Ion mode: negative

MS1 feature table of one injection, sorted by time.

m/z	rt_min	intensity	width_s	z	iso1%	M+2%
649.549	17.51	2.0e1	6	-	-	-
945.682	17.52	7.8e1	8	-	-	-
841.638	17.52	3.6e1	4	-	-	-
989.711	17.52	1.3e1	4	-	-	-
782.601	17.53	7.4e1	4	-	-	-
349.235	17.53	6.5e1	6	-	-	-
840.624	17.53	6.2e1	14	-	-	-
452.338	17.53	4.9e1	5	-	-	-
527.440	17.53	4.4e1	10	-	-	-
828.602	17.53	2.8e1	6	-	-	-
170.831	17.54	4.9e1	12	-	-	-
793.597	17.54	4.7e1	5	-	-	-
723.561	17.54	4.3e1	6	-	-	-
759.549	17.54	4.2e1	5	-	-	-
406.274	17.54	2.7e1	6	-	-	-
1019.694	17.54	2.6e1	7	-	-	-
201.801	17.54	2.0e1	5	-	-	-
826.598	17.54	1.9e1	4	-	-	-
832.609	17.55	5.8e1	8	-	-	-
927.659	17.55	5.7e1	7	-	-	-
1049.763	17.55	5.2e1	4	-	-	-
877.652	17.55	4.4e1	4	-	-	-
101.935	17.55	3.8e1	7	-	-	-
967.636	17.55	2.3e1	5	-	-	-
1009.721	17.55	9.3e1	21	-	-	-
914.651	17.55	9.2e1	15	-	-	-
871.647	17.55	6.0e1	6	-	-	-
789.575	17.55	5.5e1	7	-	-	-
833.634	17.55	5.2e1	5	-	-	-
815.598	17.55	5.2e1	14	-	-	-
172.831	17.55	4.8e1	7	-	-	-
993.713	17.55	4.3e1	6	-	-	-
574.436	17.55	3.9e1	9	-	-	-
721.530	17.55	3.3e1	4	-	-	-
737.586	17.55	3.1e1	3	-	-	-
571.377	17.55	2.1e1	4	-	-	-
264.169	17.55	1.7e1	6	-	-	-
730.485	17.55	1.5e1	6	-	-	-
787.565	17.56	8.2e1	4	-	-	-
861.622	17.56	6.8e1	10	-	-	-
897.648	17.56	3.9e1	11	-	-	-
709.553	17.56	3.4e1	5	-	-	-
1063.745	17.56	2.4e1	8	-	-	-
854.618	17.56	1.6e1	5	-	-	-
1021.721	17.57	9.3e1	36	-	-	-
787.577	17.57	9.1e1	16	-	-	-
935.670	17.57	8.6e1	17	1	59	-
871.667	17.57	7.5e1	4	-	-	-
627.451	17.57	5.0e1	3	-	-	-
883.661	17.57	4.5e1	5	-	-	-
200.857	17.57	4.2e1	12	-	-	-
1024.725	17.57	2.8e1	5	-	-	-
921.638	17.58	3.9e1	7	-	-	-
849.637	17.58	2.4e1	4	-	-	-
618.956	17.58	1.7e1	4	-	-	-
803.644	17.58	1.6e1	4	-	-	-
937.654	17.59	6.4e1	11	-	-	-
986.627	17.59	4.9e1	4	-	-	-
804.576	17.59	4.0e1	3	-	-	-
884.638	17.59	3.9e1	5	-	-	-
952.666	17.59	3.6e1	3	-	-	-
816.598	17.59	3.4e1	9	-	-	-
167.836	17.59	2.7e1	5	-	-	-
153.869	17.59	1.9e1	7	-	-	-
713.500	17.60	7.7e1	9	-	-	-
249.150	17.60	1.9e1	6	-	-	-
171.830	17.60	1.7e1	4	-	-	-
759.556	17.61	5.7e1	4	-	-	-
951.646	17.61	4.8e1	4	-	-	-
559.510	17.61	1.8e1	6	-	-	-
221.802	17.61	8.6e1	4	-	-	-
225.793	17.61	7.9e1	4	-	-	-
932.686	17.61	7.8e1	3	-	-	-
1001.612	17.61	5.4e1	11	-	-	-
1050.777	17.61	4.4e1	4	1	63	-
117.923	17.61	4.4e1	10	-	-	-
993.687	17.61	3.5e1	7	-	-	-
169.836	17.61	3.2e1	5	-	-	-
543.435	17.61	2.5e1	5	-	-	-
805.591	17.62	4.9e1	4	-	-	-
406.267	17.62	3.1e1	6	-	-	-
853.572	17.62	2.6e1	4	-	-	-
174.832	17.62	2.1e1	6	-	-	-
707.610	17.63	1.8e1	4	-	-	-
843.593	17.64	4.7e1	6	-	-	-
883.627	17.64	4.4e1	6	-	-	-
862.620	17.64	4.0e1	8	-	-	-
794.607	17.64	3.8e1	4	-	-	-
771.612	17.64	3.0e1	6	-	-	-
144.919	17.64	2.2e1	4	-	-	-
711.531	17.65	8.0e1	6	1	55	-
907.640	17.65	4.0e1	11	-	-	-
953.648	17.65	3.9e1	7	-	-	-
973.654	17.66	4.3e1	11	-	-	-
985.616	17.66	3.2e1	5	-	-	-
965.660	17.66	2.8e1	5	-	-	-
293.177	17.66	2.6e1	9	-	-	-
710.559	17.66	1.9e1	4	-	-	-
671.516	17.66	8.4e1	4	-	-	-
946.674	17.66	5.7e1	9	-	-	-
979.699	17.66	5.0e1	10	-	-	-
782.603	17.66	4.9e1	4	-	-	-
695.535	17.66	4.9e1	6	-	-	-
853.602	17.66	4.1e1	6	-	-	-
822.574	17.66	3.4e1	7	-	-	-
774.579	17.66	3.3e1	6	-	-	-
910.649	17.66	2.9e1	7	-	-	-
776.579	17.66	2.4e1	6	-	-	-
631.522	17.66	2.3e1	4	-	-	-
863.629	17.66	2.3e1	6	-	-	-
263.163	17.67	7.7e1	8	-	-	-
898.647	17.67	4.0e1	16	-	-	-
895.640	17.67	3.1e1	9	-	-	-
135.895	17.68	8.6e1	40	-	-	-
701.507	17.68	4.9e1	6	-	-	-
225.798	17.68	4.2e1	8	-	-	-
986.634	17.68	3.1e1	4	-	-	-
200.852	17.68	2.9e1	3	-	-	-
983.637	17.68	2.7e1	3	-	-	-
644.437	17.68	2.4e1	3	-	-	-
1069.592	17.68	2.3e1	5	-	-	-
755.562	17.69	5.6e1	7	-	-	-
172.832	17.69	5.0e1	7	-	-	-
574.440	17.69	4.2e1	6	-	-	-
199.854	17.69	3.6e1	12	-	-	-
168.837	17.69	3.6e1	24	-	-	-
797.402	17.69	2.6e1	3	-	-	-
972.678	17.69	2.6e1	4	-	-	-
438.349	17.69	2.3e1	4	-	-	-
1017.614	17.69	2.0e1	4	-	-	-
975.586	17.69	2.0e1	6	-	-	-
861.615	17.70	6.3e1	3	-	-	-
951.648	17.70	4.5e1	4	-	-	-
656.520	17.70	4.5e1	4	-	-	-
921.645	17.70	4.2e1	6	-	-	-
527.448	17.70	3.8e1	4	-	-	-
667.517	17.70	3.5e1	4	-	-	-
948.651	17.70	3.1e1	5	-	-	-
1077.770	17.70	1.9e1	6	-	-	-
763.585	17.71	6.5e1	4	-	-	-
796.616	17.71	6.3e1	17	-	-	-
170.834	17.71	5.9e1	10	-	-	-
941.666	17.71	4.4e1	6	-	-	-
972.661	17.71	2.8e1	8	-	-	-
223.801	17.72	6.3e1	6	-	-	-
1035.727	17.72	5.8e1	5	-	-	-
799.596	17.72	4.8e1	5	-	-	-
857.613	17.72	3.7e1	8	-	-	-
825.610	17.72	3.5e1	6	-	-	-
101.930	17.72	3.4e1	8	-	-	-
841.605	17.72	3.2e1	5	-	-	-
655.504	17.72	8.5e1	18	-	-	-
833.622	17.72	6.7e1	10	-	-	-
681.513	17.72	5.1e1	3	-	-	-
712.518	17.72	3.7e1	4	-	-	-
1041.694	17.72	2.9e1	4	-	-	-
1037.712	17.72	2.7e1	4	-	-	-
1024.702	17.72	2.4e1	7	-	-	-
577.427	17.72	2.4e1	5	-	-	-
932.672	17.73	9.0e1	5	-	-	-
614.436	17.73	6.4e1	7	-	-	-
934.675	17.73	4.8e1	6	-	-	-
709.549	17.73	4.4e1	5	-	-	-
753.544	17.73	4.0e1	4	-	-	-
1003.622	17.73	3.3e1	4	-	-	-
790.584	17.73	2.9e1	5	-	-	-
716.504	17.73	2.0e1	3	-	-	-
1049.792	17.74	8.9e1	6	-	-	-
781.613	17.74	8.7e1	5	-	-	-
939.651	17.74	8.2e1	17	1	65	-
160.843	17.74	8.0e1	8	-	-	-
787.575	17.74	6.4e1	7	-	-	-
794.618	17.74	5.4e1	5	-	-	-
234.819	17.74	4.1e1	7	-	-	-
654.533	17.74	2.9e1	5	-	-	-
647.543	17.74	2.1e1	5	-	-	-
1029.700	17.74	2.0e1	4	-	-	-
937.658	17.75	6.5e1	5	1	62	-
1023.741	17.75	4.6e1	8	-	-	-
927.661	17.75	4.0e1	10	-	-	-
113.928	17.75	3.9e1	11	-	-	-
695.537	17.75	3.8e1	4	-	-	-
942.654	17.75	3.1e1	3	-	-	-
137.893	17.75	2.9e1	7	-	-	-
153.871	17.75	2.5e1	6	-	-	-
754.607	17.75	2.5e1	3	-	-	-
837.593	17.75	2.3e1	4	-	-	-
919.678	17.76	8.1e1	4	-	-	-
671.512	17.76	7.0e1	5	-	-	-
898.662	17.76	3.6e1	3	-	-	-
618.963	17.76	2.3e1	4	-	-	-
945.674	17.77	8.4e1	9	1	58	-
796.623	17.77	8.1e1	8	-	-	-
933.675	17.77	8.0e1	3	-	-	-
263.166	17.77	7.2e1	7	-	-	-
113.925	17.77	4.1e1	4	-	-	-
987.641	17.77	3.9e1	5	-	-	-
928.687	17.77	3.7e1	6	-	-	-
952.664	17.77	3.1e1	6	-	-	-
963.647	17.77	2.9e1	4	-	-	-
438.336	17.77	2.2e1	4	-	-	-
794.605	17.77	6.1e1	5	-	-	-
912.655	17.77	4.4e1	4	-	-	-
947.653	17.77	4.4e1	4	-	-	-
715.508	17.77	3.7e1	4	-	-	-
117.926	17.77	3.5e1	5	-	-	-
168.840	17.77	2.7e1	4	-	-	-
631.537	17.77	2.5e1	4	-	-	-
969.702	17.77	2.2e1	3	-	-	-
891.630	17.78	5.0e1	5	-	-	-
934.661	17.78	4.4e1	15	-	-	-
802.593	17.78	3.2e1	6	-	-	-
103.913	17.82	7.7e1	2	-	-	-
147.904	17.82	7.0e1	3	-	-	-
312.738	17.84	8.7e1	7	-	-	-
196.813	17.85	6.6e1	3	-	-	-
198.811	17.86	7.2e1	4	-	-	-
161.846	17.88	7.4e1	4	-	-	-
271.739	17.88	7.4e1	4	-	-	-
314.739	17.88	6.2e1	5	-	-	-
508.538	17.88	1.7e1	2	-	-	-
631.450	17.88	1.4e1	3	-	-	-
176.834	17.89	5.8e1	2	-	-	-
143.869	17.89	4.0e1	5	-	-	-
315.725	17.89	1.6e1	4	-	-	-
279.765	17.90	7.0e1	4	-	-	-
129.873	17.90	3.6e1	6	-	-	-
206.826	17.90	3.1e1	6	-	-	-
400.722	17.90	2.9e1	3	-	-	-
234.773	17.90	2.3e1	4	-	-	-
235.779	17.91	2.7e1	4	-	-	-
243.808	17.92	5.3e1	4	-	-	-
112.985	17.92	3.0e1	3	-	-	-
130.875	17.92	2.4e1	2	-	-	-
159.859	17.92	1.7e1	6	-	-	-
128.877	17.93	7.5e1	9	-	-	-
178.859	17.93	3.7e1	5	-	-	-
157.862	17.93	1.9e1	3	-	-	-
411.756	17.93	1.7e1	5	-	-	-
136.873	17.94	8.4e1	7	-	-	-
287.797	17.94	6.6e1	8	-	-	-
289.790	17.94	4.7e1	5	-	-	-
550.655	17.94	2.8e1	5	-	-	-
134.876	17.94	5.5e1	8	-	-	-
208.838	17.94	3.1e1	5	-	-	-
642.602	17.94	2.0e1	4	-	-	-
128.880	17.95	7.6e1	4	-	-	-
253.836	17.95	6.3e1	9	-	-	-
138.871	17.95	5.8e1	5	-	-	-
170.874	17.95	5.5e1	5	-	-	-
178.866	17.95	4.5e1	6	-	-	-
860.472	17.95	1.4e1	4	-	-	-
135.902	17.96	3.9e1	8	-	-	-
523.674	17.96	3.1e1	3	-	-	-
299.823	17.96	2.6e1	5	-	-	-
182.853	17.96	2.5e1	3	-	-	-
117.932	17.96	2.2e1	12	-	-	-
726.559	17.96	2.1e1	5	-	-	-
560.678	17.97	4.8e1	10	-	-	-
533.702	17.97	3.2e1	4	-	-	-
654.632	17.97	3.1e1	4	-	-	-
182.900	17.97	2.4e1	3	-	-	-
724.579	17.97	2.2e1	5	-	-	-
780.529	17.97	2.1e1	7	-	-	-
706.594	17.97	2.1e1	7	-	-	-
140.866	17.97	1.6e1	4	-	-	-
699.625	17.97	1.6e1	5	-	-	-
280.767	17.97	1.1e1	6	-	-	-
136.909	17.98	8.3e1	9	-	-	-
297.828	17.98	7.2e1	8	-	-	-
174.876	17.98	3.8e1	4	-	-	-
469.783	17.98	3.3e1	3	-	-	-
486.670	17.98	2.0e1	3	-	-	-
492.703	17.98	1.8e1	4	-	-	-
173.873	17.99	6.5e1	5	-	-	-
572.703	17.99	2.7e1	6	-	-	-
554.703	17.99	1.8e1	5	-	-	-
698.585	17.99	1.6e1	5	-	-	-
244.797	17.99	1.5e1	5	-	-	-
262.857	17.99	6.6e1	6	-	-	-
218.870	17.99	5.1e1	4	-	-	-
531.683	17.99	3.8e1	8	-	-	-
172.868	17.99	3.5e1	4	-	-	-
609.654	17.99	3.3e1	7	-	-	-
566.700	17.99	2.2e1	5	-	-	-
188.897	17.99	2.2e1	5	-	-	-
102.910	17.99	1.7e1	8	-	-	-
146.938	18.00	8.9e1	18	-	-	-
180.901	18.00	7.3e1	5	-	-	-
138.868	18.00	4.3e1	4	-	-	-
424.779	18.00	2.9e1	6	-	-	-
716.636	18.00	2.6e1	3	-	-	-
435.710	18.00	2.2e1	4	-	-	-
146.888	18.00	1.3e1	3	-	-	-
162.844	18.02	3.2e1	3	-	-	-
138.908	18.02	3.0e1	7	-	-	-
263.865	18.03	8.4e1	17	-	-	-
379.780	18.03	3.1e1	7	-	-	-
603.646	18.03	2.2e1	6	-	-	-
759.541	18.03	2.1e1	6	-	-	-
687.628	18.03	1.9e1	9	-	-	-
307.856	18.04	7.8e1	21	-	-	-
173.870	18.04	6.3e1	14	-	-	-
570.700	18.04	6.2e1	13	-	-	-
180.898	18.04	6.0e1	6	-	-	-
145.930	18.04	3.6e1	18	-	-	-
435.730	18.04	2.1e1	4	-	-	-
363.789	18.04	1.5e1	4	-	-	-
190.929	18.05	8.9e1	10	-	-	-
525.696	18.05	4.1e1	4	-	-	-
128.876	18.05	2.3e1	3	-	-	-
726.588	18.05	2.3e1	6	-	-	-
209.828	18.05	1.5e1	4	-	-	-
208.838	18.05	2.4e1	6	-	-	-
404.721	18.05	1.2e1	4	-	-	-
210.833	18.05	1.1e1	5	-	-	-
217.861	18.06	6.4e1	9	-	-	-
469.782	18.06	3.1e1	6	-	-	-
638.629	18.06	2.7e1	3	-	-	-
136.868	18.06	2.4e1	6	-	-	-
217.863	18.07	6.0e1	13	-	-	-
435.721	18.07	2.3e1	4	-	-	-
708.595	18.07	1.3e1	5	-	-	-
375.779	18.08	1.9e1	7	-	-	-
455.777	18.08	1.2e1	5	-	-	-
558.697	18.08	1.1e1	5	-	-	-
190.926	18.09	7.3e1	9	-	-	-
541.706	18.09	4.2e1	11	-	-	-
453.779	18.09	3.2e1	7	-	-	-
262.861	18.10	6.7e1	8	-	-	-
137.008	18.10	4.2e1	19	-	-	-
369.757	18.10	1.5e1	4	-	-	-
216.861	18.10	1.4e1	3	-	-	-
480.739	18.10	1.7e1	4	-	-	-
174.878	18.11	3.9e1	10	-	-	-
290.804	18.11	2.1e1	3	-	-	-
671.631	18.11	1.8e1	4	-	-	-
425.779	18.11	1.8e1	6	-	-	-
172.866	18.11	1.6e1	7	-	-	-
615.706	18.12	1.9e1	5	-	-	-
100.932	18.12	1.5e1	3	-	-	-
350.857	18.12	1.1e1	2	-	-	-
262.856	18.13	6.5e1	3	-	-	-
654.656	18.13	1.6e1	4	-	-	-
755.573	18.13	1.1e1	5	-	-	-
703.612	18.14	1.7e1	5	-	-	-
183.009	18.15	1.5e1	4	-	-	-
457.754	18.16	1.3e1	5	-	-	-
207.825	18.16	1.2e1	4	-	-	-
262.861	18.18	5.1e1	4	-	-	-
152.894	18.19	3.1e1	4	-	-	-
352.852	18.19	2.4e1	10	-	-	-
375.790	18.19	1.8e1	5	-	-	-
570.693	18.20	3.0e1	3	-	-	-
190.876	18.20	1.2e1	4	-	-	-
173.873	18.21	4.4e1	5	-	-	-
174.879	18.21	3.2e1	5	-	-	-
424.795	18.22	1.6e1	3	-	-	-
305.857	18.23	1.5e1	3	-	-	-
173.869	18.24	4.3e1	18	-	-	-
183.015	18.24	1.6e1	4	-	-	-
136.912	18.25	1.5e1	4	-	-	-
190.926	18.27	5.3e1	13	-	-	-
217.859	18.27	3.3e1	3	-	-	-
457.766	18.27	1.2e1	5	-	-	-
162.894	18.27	1.1e1	3	-	-	-
379.773	18.28	1.1e1	3	-	-	-
134.868	18.29	1.2e1	5	-	-	-
560.677	18.29	1.1e1	4	-	-	-
173.872	18.32	4.2e1	5	-	-	-
103.920	18.32	2.0e1	9	-	-	-
420.782	18.36	1.1e1	5	-	-	-
145.931	18.37	2.0e1	5	-	-	-
307.854	18.38	3.1e1	6	-	-	-
605.669	18.38	1.1e1	4	-	-	-
453.785	18.39	1.2e1	5	-	-	-
344.864	18.39	1.1e1	5	-	-	-
129.880	18.43	1.2e1	5	-	-	-
134.865	18.43	1.3e1	7	-	-	-
146.939	18.44	3.3e1	7	-	-	-
307.857	18.46	2.2e1	5	-	-	-
174.875	18.53	1.9e1	3	-	-	-
152.898	18.54	2.5e1	12	-	-	-
352.855	18.58	1.3e1	6	-	-	-
116.927	18.58	1.3e1	10	-	-	-
162.885	18.58	1.2e1	6	-	-	-
183.011	18.58	1.1e1	4	-	-	-
218.872	18.59	1.5e1	7	-	-	-
173.874	18.65	2.4e1	7	-	-	-
190.930	18.66	2.7e1	6	-	-	-
263.860	18.67	1.8e1	4	-	-	-
183.015	18.68	1.5e1	5	-	-	-
152.900	18.72	1.4e1	4	-	-	-
160.894	18.72	1.1e1	4	-	-	-
146.934	18.75	1.9e1	3	-	-	-
159.888	18.75	1.1e1	4	-	-	-
103.918	18.76	1.1e1	9	-	-	-
173.874	18.76	2.8e1	4	-	-	-
352.847	18.81	1.2e1	5	-	-	-
137.008	18.83	5.2e1	47	-	-	-
